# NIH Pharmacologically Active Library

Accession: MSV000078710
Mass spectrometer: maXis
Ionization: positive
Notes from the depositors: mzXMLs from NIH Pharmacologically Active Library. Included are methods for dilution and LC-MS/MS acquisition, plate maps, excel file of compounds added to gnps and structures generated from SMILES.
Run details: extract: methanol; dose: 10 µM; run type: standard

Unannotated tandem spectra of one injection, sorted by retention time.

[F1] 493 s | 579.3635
259.0515	52
315.1178	40
337.0984	66
393.1606	99
394.1585	39
449.2203	100
450.2296	56
505.2844	94
506.2858	49
577.4208	28

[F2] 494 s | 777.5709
114.0905	12
329.0946	10
383.1304	12
439.2062	11
495.2736	10
551.3253	20
552.3256	10
607.3649	10
774.5201	12
777.5685	100

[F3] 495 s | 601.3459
116.1042	8
117.0886	8
160.1159	7
321.7408	9
390.2656	9
561.4143	13
562.8725	8
599.3170	13
599.3486	12
601.3395	100

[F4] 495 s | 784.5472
122.0956	100
123.0925	21
124.0856	44
439.2005	7
440.2131	8
495.2640	19
496.2670	9
551.3268	10
607.3702	9
663.4476	7

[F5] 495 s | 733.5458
150.1050	11
226.9551	11
304.9678	9
492.0764	8
551.3223	14
593.2526	12
610.5875	10
688.4439	9
731.7483	9
733.5471	100

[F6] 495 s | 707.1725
265.2378	19
307.1089	18
361.0176	26
439.2040	27
495.2555	31
551.3181	33
607.3809	49
608.4084	23
663.4396	19
707.1707	100

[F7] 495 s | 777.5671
118.0965	11
427.3276	10
439.2053	18
495.2644	36
496.2574	11
551.3215	24
552.3135	13
607.3891	17
663.4852	13
777.5656	100

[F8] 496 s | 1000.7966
439.2003	24
495.2634	100
496.2660	27
551.3260	57
552.3288	26
607.3875	52
608.3926	25
663.4499	52
664.4543	27
665.4547	8

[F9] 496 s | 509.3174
173.1235	13
176.1088	28
240.0746	16
243.0536	14
253.8770	12
353.1761	13
397.8072	13
506.3358	16
507.3315	29
509.3146	100

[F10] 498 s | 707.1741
383.1396	44
439.1937	83
440.2126	44
495.2589	100
496.2706	80
551.3232	58
552.3248	45
607.3974	98
663.4582	55
707.1658	52

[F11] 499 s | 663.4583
327.0761	27
383.1391	43
384.1410	11
439.2015	59
440.2038	18
495.2648	100
496.2696	31
551.3265	54
552.3287	20
607.3887	13

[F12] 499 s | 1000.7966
439.2014	34
440.2039	10
495.2638	100
496.2679	43
551.3271	76
552.3297	29
607.3906	79
608.3928	36
663.4515	84
664.4565	30

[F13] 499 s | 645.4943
123.1150	8
307.2977	9
327.3020	8
371.9464	9
438.2006	10
559.3695	9
587.2828	11
643.0552	8
643.4022	8
645.4877	100

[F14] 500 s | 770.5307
108.0803	100
109.0750	34
196.0051	7
438.2839	10
438.7841	11
439.1913	9
495.2688	8
685.4267	22
686.4373	13
727.3561	8

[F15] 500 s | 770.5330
108.0797	100
109.0769	22
439.2081	9
495.2635	7
551.3229	11
685.4230	23
686.4325	13
687.4404	8
702.4194	10
727.3625	11

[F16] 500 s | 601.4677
117.0929	12
142.1229	11
143.0069	11
328.1627	35
329.1631	12
517.3746	17
582.0492	12
598.1981	12
599.3914	13
601.4631	100

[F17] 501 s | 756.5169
94.0637	86
95.0662	48
274.1314	18
495.2557	24
647.4329	26
685.4297	100
686.4366	90
687.4395	34
692.9172	30
754.4817	19

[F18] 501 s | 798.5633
107.0724	9
120.0804	8
121.0870	10
133.0731	11
134.0927	27
136.1111	100
137.1090	24
138.1083	13
551.3171	13
796.5193	8

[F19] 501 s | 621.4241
213.1129	16
227.1231	17
251.7444	16
364.2556	16
372.2919	20
476.4882	17
577.8216	17
619.4118	45
619.4481	22
621.4150	100

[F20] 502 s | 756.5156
94.0626	63
439.2048	12
495.2514	16
607.3765	11
647.4284	17
685.4324	100
686.4341	64
691.4103	11
691.9238	11
753.4917	11

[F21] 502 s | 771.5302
108.0795	100
109.0759	23
440.1951	6
495.2616	16
551.3304	12
607.3653	8
607.3804	7
608.3968	9
685.4295	17
769.5023	7

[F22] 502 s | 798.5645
107.0766	10
130.1548	12
133.0757	12
134.0947	25
136.1111	100
137.1084	21
350.2238	8
495.2685	9
607.3920	9
796.5446	7

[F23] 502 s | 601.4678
85.0904	71
109.0950	59
271.8423	61
316.2023	68
330.0838	71
357.3593	65
433.1359	70
451.2579	65
580.3931	62
599.4133	100

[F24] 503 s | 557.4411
123.1127	14
265.9577	12
457.4563	11
469.3071	12
545.3590	13
549.3077	11
554.3854	11
554.6432	13
555.8646	16
557.4373	100

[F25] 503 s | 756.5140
94.0635	70
446.7830	14
524.8711	16
551.3095	21
663.4546	18
685.4298	100
686.4404	84
687.4459	21
688.4568	19
720.3756	16

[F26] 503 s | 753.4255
94.0635	57
446.5222	14
647.4249	13
685.4260	100
686.4371	74
687.3137	11
687.4390	13
691.4040	11
691.9499	11
749.4554	12

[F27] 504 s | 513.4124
177.1617	15
202.1691	14
308.8099	14
325.8126	14
408.7847	14
408.8356	17
419.3376	13
503.6804	17
504.2881	12
513.4089	100

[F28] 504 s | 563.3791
95.1035	15
149.1286	13
337.2790	14
389.1885	12
475.3197	17
515.3163	13
527.9627	14
559.3924	13
561.3835	21
563.3736	100

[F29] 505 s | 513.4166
260.7670	91
285.1676	65
399.2458	91
400.2526	67
402.2301	76
408.7832	89
426.7965	100
442.2718	89
461.4153	64
471.3098	69

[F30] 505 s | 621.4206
199.0596	47
273.1762	53
275.1194	62
347.1686	57
441.2636	59
487.3102	59
584.3701	59
588.0277	51
617.4521	53
619.4326	100

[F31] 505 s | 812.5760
107.0754	12
147.0910	15
148.1071	23
149.1069	19
150.1255	100
151.1244	14
152.1272	10
154.0931	10
177.1458	10
685.4324	10

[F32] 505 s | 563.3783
148.1167	20
372.2569	23
430.3236	14
446.0092	19
495.2953	18
536.4065	16
561.3683	25
561.3939	20
561.4333	18
563.3766	100

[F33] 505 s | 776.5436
114.0931	45
439.1949	93
495.2624	50
496.2600	71
551.3325	60
552.3013	46
552.3306	53
553.3303	54
607.3833	100
663.4547	57

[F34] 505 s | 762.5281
207.0030	26
440.2091	50
482.1673	30
495.2590	76
551.3220	45
607.3918	48
608.4039	33
664.4328	29
725.3762	100
726.3748	31

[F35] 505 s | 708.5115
383.1365	57
439.2035	42
495.2634	99
496.2589	75
551.3124	56
552.3257	50
607.4056	100
670.4673	45
687.4672	81
705.9679	41

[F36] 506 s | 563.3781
100.9577	18
135.1233	16
149.8780	16
305.1933	14
361.9073	19
517.3104	17
561.3682	44
561.3825	18
561.3959	27
563.3730	100

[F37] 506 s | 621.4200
155.0735	11
389.3218	11
429.2546	10
501.3911	14
602.9235	14
618.3968	10
619.3868	24
619.4468	13
619.9023	11
621.4208	100

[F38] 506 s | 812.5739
132.0819	11
147.0908	38
148.1078	44
150.0413	11
150.1251	100
151.1230	59
155.1494	11
175.0775	11
607.3862	16
685.4536	14

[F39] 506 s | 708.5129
439.2031	57
495.2632	100
496.2751	44
551.3248	99
607.3917	62
608.4113	47
648.4073	60
687.4606	55
704.3165	43
705.4644	47

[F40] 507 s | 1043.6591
516.1973	15
647.4183	32
662.4405	24
690.4084	15
691.4134	98
691.9166	100
692.4120	66
692.9154	63
693.4136	39
694.3965	23

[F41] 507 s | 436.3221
278.0501	5
351.2207	5
352.2101	6
364.2368	7
380.2554	14
381.2559	9
406.2722	9
420.2880	10
422.2961	6
436.3182	100

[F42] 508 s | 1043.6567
381.3322	13
647.4262	36
648.4297	14
691.4097	100
691.9117	88
692.4106	79
692.9201	28
693.3970	23
720.3695	14
721.4007	14

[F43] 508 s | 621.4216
126.0317	14
241.2018	16
274.1707	17
283.7611	15
355.1129	17
363.1658	18
416.1239	17
523.9595	13
619.4111	27
621.4124	100

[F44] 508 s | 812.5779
60.9676	10
147.0892	20
147.8891	9
148.1102	48
150.0902	9
150.1261	100
151.1264	30
439.2071	17
495.2751	10
551.3306	19

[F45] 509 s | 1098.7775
416.2504	7
431.3548	8
433.3498	9
435.2144	11
436.3159	100
436.4128	10
437.2513	7
437.3232	33
438.3233	10
686.4772	7

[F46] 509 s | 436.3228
135.1213	11
245.9392	11
351.2046	31
380.2586	36
384.1949	23
420.2883	11
421.0681	15
421.2921	30
433.8783	21
436.3229	100

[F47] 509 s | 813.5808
118.0793	10
121.0829	9
148.1106	16
149.1103	19
150.1261	100
151.1247	26
152.1604	9
600.2642	9
686.4391	14
789.4131	9

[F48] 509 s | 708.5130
327.0789	45
383.1376	73
439.2025	62
495.2618	82
496.2707	100
551.3267	71
607.3777	71
608.2441	51
647.4153	38
663.4596	49

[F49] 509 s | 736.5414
224.1454	80
382.1767	66
495.2688	90
535.3109	77
608.3952	70
648.4227	93
663.4445	96
693.4230	86
704.3359	83
723.3783	100

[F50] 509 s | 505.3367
109.0994	27
140.0826	24
173.1213	25
204.1325	24
329.1267	24
389.2441	26
409.2629	24
498.0197	23
502.3108	26
505.3358	100

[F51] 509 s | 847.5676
169.0716	32
184.1101	96
184.1318	36
185.1084	100
186.1178	33
186.1277	65
188.1058	34
189.1367	37
685.4427	43
686.4340	46

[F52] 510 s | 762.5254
98.0965	35
439.2002	58
495.2696	100
535.3385	34
551.3231	43
607.3841	39
608.3755	59
663.4509	29
709.3419	33
725.3696	41

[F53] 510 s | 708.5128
439.1926	100
486.1299	32
495.2681	41
496.2654	37
551.3309	51
600.0596	34
658.9354	32
687.4637	41
705.4579	55
706.1121	31

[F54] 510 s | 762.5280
102.1263	37
383.1438	44
384.1346	41
439.2037	52
495.2637	100
496.2694	60
504.9552	36
552.3313	61
607.4024	94
762.5261	47

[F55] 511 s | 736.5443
439.2010	78
495.2672	92
607.3921	68
647.4234	63
647.6671	66
663.4392	58
691.8936	62
722.3869	67
733.5429	65
734.5518	100

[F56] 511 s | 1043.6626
383.2798	17
647.4223	31
691.4117	94
691.9159	100
692.4087	53
692.9111	67
693.4019	33
693.9106	25
700.4124	16
721.3925	16

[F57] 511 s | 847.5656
69.9649	27
184.1115	31
185.1086	100
186.1261	97
187.1300	39
189.1420	41
685.4302	73
686.3964	28
756.4891	30
845.5745	34

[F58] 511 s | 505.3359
151.1457	14
173.1031	14
333.1944	15
344.1977	12
372.2231	18
502.4135	13
503.3017	24
503.3424	12
503.4243	23
505.3359	100

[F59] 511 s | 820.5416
145.0901	12
158.0938	100
161.1032	34
162.1046	16
162.1243	31
495.2520	12
685.4401	50
686.4341	56
687.4170	15
687.4508	19

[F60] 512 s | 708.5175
388.2272	36
439.1999	100
495.2659	83
497.2730	59
551.3168	91
607.3983	80
608.3900	39
647.4128	55
669.4602	46
706.4896	37

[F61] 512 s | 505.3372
121.1046	22
162.0533	22
230.0750	25
347.2280	26
369.4360	22
481.8292	21
487.4861	19
502.4260	26
503.4259	19
505.3298	100

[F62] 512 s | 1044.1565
226.9459	32
384.2686	28
648.4290	59
663.4571	42
691.4127	100
691.9081	89
692.4149	73
692.9095	49
693.3836	39
693.4198	43

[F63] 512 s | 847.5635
185.1095	100
186.1060	30
186.1240	24
187.0995	39
187.1189	32
188.1002	31
189.1377	45
685.4240	49
686.4367	27
845.5695	26

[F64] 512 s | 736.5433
190.0321	55
439.1861	76
495.2447	76
551.3279	64
552.3370	62
571.3611	59
607.3930	97
734.5043	59
734.5518	100
736.5474	57

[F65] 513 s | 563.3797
196.1081	15
226.9401	19
227.1740	16
373.2602	15
393.1608	17
449.2265	24
527.5241	15
532.8082	15
561.3773	37
563.3718	100

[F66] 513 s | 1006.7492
107.9671	18
226.2150	18
340.2863	17
341.2648	38
344.2391	15
344.2908	100
345.3014	21
610.4004	16
665.4496	20
685.4499	23

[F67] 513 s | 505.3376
145.0969	17
185.1418	14
343.0904	13
462.2840	14
488.3129	14
502.2925	13
502.3472	17
503.2252	14
503.3362	34
505.3321	100

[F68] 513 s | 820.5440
141.9544	14
158.0952	80
159.0962	16
161.1067	60
162.1276	30
495.2647	20
551.3283	13
685.4304	100
686.4381	70
687.4553	15

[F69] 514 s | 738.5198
256.1467	59
439.2085	85
495.2567	100
551.3305	75
609.3976	50
663.4495	50
685.4459	61
735.4746	80
736.4850	55
736.8090	51

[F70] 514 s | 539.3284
149.0682	7
159.1179	6
386.1760	8
441.2164	39
442.2157	22
443.2127	8
497.2762	100
498.2830	46
537.3471	9
539.3236	16

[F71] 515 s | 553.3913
270.2800	21
299.1879	27
334.2310	22
391.3129	22
487.2897	21
494.7566	24
550.6238	51
551.3594	69
551.6221	24
553.3908	100

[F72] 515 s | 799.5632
136.0197	13
136.1106	100
137.1063	36
138.1021	10
241.1777	8
655.4511	7
685.4217	8
716.4427	7
796.5389	9
797.5692	9

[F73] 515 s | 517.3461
95.0514	23
251.0443	100
252.0497	17
307.1061	78
363.1732	98
364.1730	30
420.2278	18
460.2759	17
515.3516	33
515.3977	26

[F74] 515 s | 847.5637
182.0945	21
185.1068	100
186.1224	21
188.1056	21
495.2563	24
685.4395	34
686.4413	21
755.4870	17
845.5908	19
846.0320	20

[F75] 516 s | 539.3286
392.2419	4
441.2115	24
442.2132	14
447.6968	4
467.2745	5
497.2765	100
498.2811	40
499.2824	13
537.3184	8
539.3245	14

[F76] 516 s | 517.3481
133.8586	18
142.8427	17
197.0625	16
251.0425	100
252.0530	23
307.1056	59
363.1725	55
364.1799	21
515.3702	17
515.4185	20

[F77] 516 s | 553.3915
137.0833	40
244.1630	34
257.2309	33
319.0403	32
402.9333	34
550.6203	39
551.3749	100
551.4420	58
551.6312	44
553.3839	96

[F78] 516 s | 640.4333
122.0961	52
173.1474	28
184.8873	32
288.1604	28
307.0185	38
310.1232	28
311.3056	28
573.4186	31
638.4400	33
640.4401	100

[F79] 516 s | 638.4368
117.9819	65
122.0981	95
123.0914	100
184.0952	65
307.1115	95
547.3925	76
599.3248	62
635.3989	65
636.5052	60
636.7593	56

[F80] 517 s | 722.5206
439.1959	8
495.2631	11
496.2621	5
551.3253	7
607.3868	10
608.3948	6
685.4328	100
686.4370	23

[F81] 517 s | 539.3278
149.1310	43
158.9593	43
236.1282	49
356.9192	47
441.2105	60
443.3692	41
497.2733	100
498.2835	78
498.2908	41
539.3206	45

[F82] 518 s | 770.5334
96.8722	23
108.0802	100
109.0785	20
215.1398	25
218.9164	19
396.2251	20
661.4349	20
685.4279	32
686.4618	29
721.5107	20

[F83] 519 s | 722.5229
440.2054	7
495.2617	16
551.3181	20
552.3342	10
607.3684	12
607.3798	9
663.4605	7
685.4323	100
686.4324	26
720.4873	10

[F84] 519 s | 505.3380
158.0873	18
171.0611	20
269.1843	19
293.1519	20
339.1973	18
384.4561	20
395.2632	24
503.3002	26
503.4116	20
505.3329	100

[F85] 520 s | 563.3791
111.1062	7
127.1132	8
161.0994	10
189.1605	8
199.1409	11
273.1728	9
361.1429	8
560.7817	11
561.3650	20
563.3745	100

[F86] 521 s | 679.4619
313.9128	24
384.1422	24
433.3884	23
439.2027	40
495.2603	41
497.2727	24
551.3255	39
607.3838	40
677.4794	34
679.4562	100

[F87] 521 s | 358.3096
184.0976	34
218.1484	27
230.1513	28
239.1165	26
247.1919	32
269.9225	25
307.1715	34
313.1308	25
342.2824	34
358.3082	100

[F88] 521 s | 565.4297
108.0517	15
226.9524	18
233.8153	14
295.2304	15
371.3354	17
408.3040	18
455.3552	16
562.3928	16
562.4439	16
563.3768	100

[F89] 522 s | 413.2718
109.0991	37
149.9754	48
162.0962	44
213.2549	38
224.1418	37
243.1807	44
266.1294	46
321.3297	38
327.2328	53
411.3784	100

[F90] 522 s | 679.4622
46.9999	70
158.9616	55
265.9476	60
439.1959	94
440.2728	57
495.2690	100
496.2367	57
551.3235	65
607.3889	85
608.3923	66

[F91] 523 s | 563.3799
107.0898	11
149.1212	11
158.9577	12
175.1434	11
225.9634	14
306.7950	11
363.7007	11
470.8346	12
561.3949	23
563.3749	100

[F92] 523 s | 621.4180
171.1026	11
200.9624	11
239.1012	12
239.1335	12
399.1264	17
455.1857	11
512.1176	11
568.4529	11
579.3214	17
621.4150	100

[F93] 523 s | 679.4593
327.0747	23
343.1893	17
371.2322	16
439.2081	23
495.2684	22
551.3304	25
662.9099	16
677.4365	39
677.4793	34
679.4553	100

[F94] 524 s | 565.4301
129.9847	16
135.1089	13
185.8736	15
341.1077	14
438.2919	13
512.4963	13
520.4619	14
562.8579	13
563.3726	100
565.4308	41

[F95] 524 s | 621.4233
122.0967	20
240.9638	18
304.1444	17
311.3000	17
511.2646	33
577.3422	17
618.4690	21
619.3867	25
619.4060	32
621.4141	100

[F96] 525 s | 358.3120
173.0714	16
174.0896	13
174.1335	14
197.0261	14
231.1451	20
300.2270	14
342.2783	43
343.2874	18
352.8735	15
358.3083	100

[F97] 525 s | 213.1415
100.1395	39
113.8823	32
130.0654	29
145.0815	28
155.0619	29
156.0694	37
169.0759	39
171.1057	100
183.0935	64
184.0986	41

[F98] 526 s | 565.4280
137.1041	12
158.9624	16
186.9442	12
226.8829	13
273.2288	14
340.3196	16
346.6606	12
563.2292	12
563.3734	100
565.4233	37

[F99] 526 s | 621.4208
273.1992	15
333.2191	16
379.7557	13
388.0152	14
456.2437	14
511.2552	13
527.5007	14
577.3329	13
619.4165	17
621.4163	100

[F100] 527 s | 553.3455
441.2134	29
442.2118	20
497.2762	100
498.2798	24
499.2810	17
550.6291	11
551.3542	15
551.3867	9
551.4354	9
551.6265	9

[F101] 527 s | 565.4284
122.0923	11
146.9370	13
172.1207	11
210.1767	10
226.9537	10
245.2215	12
284.8184	11
324.2661	10
562.3806	10
563.3734	100

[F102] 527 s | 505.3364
127.0348	21
187.0151	21
187.1213	22
197.9688	18
198.1228	19
205.2058	20
237.9210	19
503.2251	20
503.4299	51
505.3315	100

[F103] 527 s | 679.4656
351.2005	24
383.1285	30
439.2079	38
501.3204	20
552.3240	20
593.4515	18
607.4009	31
657.4485	23
677.4457	59
679.4557	100

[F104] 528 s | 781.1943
122.0922	100
225.0398	24
267.0073	24
271.1209	24
357.0504	24
388.8433	24
389.1063	23
438.1961	23
586.6437	24
781.1843	96

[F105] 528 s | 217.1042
83.9322	46
128.0643	57
142.0730	39
159.0974	46
161.0869	45
186.0990	100
187.0995	44
198.1341	40
200.1423	44
217.1004	41

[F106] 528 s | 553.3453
85.8985	15
441.2140	28
497.2774	100
498.2777	30
499.2774	22
549.8684	13
550.6294	23
551.3002	14
551.3606	33
551.6300	18

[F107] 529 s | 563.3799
142.0755	12
165.1543	11
441.7745	11
447.5076	11
451.0218	10
540.7355	14
561.3779	21
561.3979	14
561.4157	19
563.3760	100

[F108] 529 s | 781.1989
117.0929	25
122.0951	100
251.2174	22
253.1423	26
345.8428	22
359.0298	26
547.8494	22
693.4492	23
779.5208	36
781.1905	54

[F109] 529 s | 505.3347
167.1272	23
197.1102	22
217.1944	28
241.1464	22
448.7590	22
457.3591	27
464.2887	22
488.3792	22
503.3949	22
505.3350	100

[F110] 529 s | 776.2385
223.0610	58
266.9924	61
281.0533	82
285.0106	53
299.0630	45
355.0732	100
356.0659	52
357.0618	76
358.0681	53
429.0912	94

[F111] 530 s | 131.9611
115.0599	58
118.0619	100

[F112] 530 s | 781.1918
122.0955	38
123.0906	38
268.0038	26
282.0489	26
285.0121	25
357.0643	28
359.0183	25
361.0230	31
779.0270	30
781.1848	100

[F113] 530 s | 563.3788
152.0646	10
158.9619	13
259.1882	11
476.7965	10
511.4967	13
512.1721	11
525.1222	10
525.4141	11
561.3890	29
563.3737	100

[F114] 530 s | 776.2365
149.0441	57
207.0331	39
223.0600	53
225.0403	46
281.0485	59
285.0101	54
299.0629	43
355.0685	100
356.0690	47
359.0255	73

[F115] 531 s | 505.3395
107.9671	100
135.1235	67
145.1067	57
184.8927	71
185.0470	66
291.0836	62
421.2189	73
463.3159	62
502.3710	76
503.3115	79

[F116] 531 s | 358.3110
108.9600	7
189.1496	7
230.1465	8
231.1576	11
258.1852	7
314.7564	7
328.2560	9
342.2751	36
343.2836	22
358.3075	100

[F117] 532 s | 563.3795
158.9582	11
183.9574	11
299.3420	9
352.7127	9
357.1449	10
429.2921	9
501.3380	10
524.4016	11
561.3825	13
563.3740	100

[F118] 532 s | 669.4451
215.1690	16
299.0607	18
355.2216	19
444.3253	17
634.4225	18
666.3892	16
666.4487	14
666.7900	15
667.7874	18
669.4404	100
